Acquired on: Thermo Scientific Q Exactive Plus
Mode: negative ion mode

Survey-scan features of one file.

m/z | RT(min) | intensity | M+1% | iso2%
297.9819 | 13.95 | 1.9e5 | - | -
300.5411 | 13.95 | 1.8e5 | - | -
489.3223 | 13.95 | 1.8e5 | - | -
443.3170 | 13.95 | 1.5e5 | - | -
653.4444 | 13.95 | 1.3e5 | - | -
743.5837 | 13.95 | 1.1e5 | - | -
392.2480 | 13.96 | 8.4e5 | 23 | -
399.1845 | 13.96 | 5.5e5 | - | -
689.4953 | 13.96 | 4.6e5 | 36 | -
298.7073 | 13.96 | 3.8e5 | - | -
727.4133 | 13.96 | 3.0e5 | - | -
453.2625 | 13.96 | 2.9e5 | 28 | -
362.2555 | 13.96 | 2.3e5 | 30 | -
943.7926 | 13.96 | 2.1e5 | 90 | -
539.2688 | 13.96 | 9.8e4 | - | -
478.2947 | 13.96 | 9.6e4 | - | -
384.2761 | 13.97 | 6.9e5 | 22 | -
433.2963 | 13.97 | 6.2e5 | 33 | -
481.2812 | 13.97 | 4.2e5 | - | -
336.2550 | 13.97 | 2.6e5 | - | -
345.2453 | 13.97 | 1.2e5 | - | -
389.2703 | 13.98 | 6.2e5 | 22 | -
505.2248 | 13.98 | 2.2e5 | 27 | -
374.2918 | 13.98 | 2.0e5 | - | -
357.2187 | 13.98 | 1.8e5 | - | -
733.5636 | 13.98 | 1.7e5 | - | -
269.2128 | 13.98 | 1.5e5 | - | -
435.2343 | 13.99 | 3.8e5 | - | -
479.3017 | 13.99 | 3.6e5 | - | -
406.2580 | 13.99 | 3.3e5 | 25 | -
474.2454 | 13.99 | 2.2e5 | 30 | -
324.2182 | 13.99 | 1.8e5 | - | -
413.3022 | 13.99 | 1.2e5 | - | -
382.2519 | 13.99 | 9.9e4 | - | -
84.9908 | 14.00 | 4.9e5 | - | -
392.2812 | 14.00 | 3.0e5 | 22 | -
385.2710 | 14.02 | 9.3e5 | 20 | -
437.2549 | 14.02 | 5.3e5 | 25 | -
622.5416 | 14.02 | 2.9e5 | 44 | -
84.0077 | 14.02 | 2.6e5 | - | -
